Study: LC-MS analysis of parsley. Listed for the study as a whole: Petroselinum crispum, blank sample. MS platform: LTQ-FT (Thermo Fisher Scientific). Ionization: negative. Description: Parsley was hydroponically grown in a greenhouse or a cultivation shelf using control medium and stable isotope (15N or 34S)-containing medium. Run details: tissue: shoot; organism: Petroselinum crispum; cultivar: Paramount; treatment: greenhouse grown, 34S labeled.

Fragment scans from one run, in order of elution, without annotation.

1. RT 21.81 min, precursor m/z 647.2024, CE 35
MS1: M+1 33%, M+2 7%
265.188 99
377.243 42
397.288 74
415.342 96
455.148 76
511.361 123
529.334 92
547.151 40
573.280 133
587.175 999
605.380 519
615.156 555

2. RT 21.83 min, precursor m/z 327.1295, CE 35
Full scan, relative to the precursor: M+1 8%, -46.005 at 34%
281.135 999

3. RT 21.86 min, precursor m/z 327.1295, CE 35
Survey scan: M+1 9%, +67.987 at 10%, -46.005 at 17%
281.181 999

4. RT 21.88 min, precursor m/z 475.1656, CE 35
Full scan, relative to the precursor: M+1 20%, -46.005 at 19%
191.164 86
212.116 61
225.100 82
295.219 911
324.883 75
341.063 459
345.391 87
385.096 570
387.188 147
407.109 75
413.081 41
415.270 148
422.870 77
429.249 999
430.207 56
439.086 162
446.945 256
457.716 234

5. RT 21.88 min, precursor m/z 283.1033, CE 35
237.147 999
239.145 84
249.143 41
265.057 98
268.082 360

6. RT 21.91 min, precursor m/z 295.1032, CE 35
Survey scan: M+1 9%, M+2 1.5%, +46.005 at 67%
86.975 65
88.973 217
96.990 66
100.914 420
113.024 369
114.984 525
118.945 622
131.030 110
132.987 999
143.072 178
148.865 51
161.016 94
175.072 52
178.966 101
249.132 111
251.025 99
277.187 76

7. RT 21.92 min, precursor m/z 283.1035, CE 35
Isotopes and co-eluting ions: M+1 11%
237.176 999
238.917 47
265.163 54
268.139 197

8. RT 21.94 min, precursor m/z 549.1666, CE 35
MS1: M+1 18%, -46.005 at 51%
503.128 999

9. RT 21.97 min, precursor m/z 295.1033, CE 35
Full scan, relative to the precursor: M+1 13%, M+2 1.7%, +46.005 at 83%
88.946 318
97.010 42
100.973 469
113.042 366
115.043 526
118.962 548
130.957 176
133.080 999
142.996 150
148.840 67
160.964 49
175.077 70
178.983 58
211.050 40
249.075 50
251.090 136
277.061 80

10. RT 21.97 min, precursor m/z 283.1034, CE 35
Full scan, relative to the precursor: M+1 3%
237.105 999
265.095 56
268.130 138

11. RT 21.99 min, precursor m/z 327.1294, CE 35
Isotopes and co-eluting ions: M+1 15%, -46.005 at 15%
191.049 49
281.209 999

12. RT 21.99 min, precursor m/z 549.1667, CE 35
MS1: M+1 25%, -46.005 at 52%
312.292 74
503.192 999
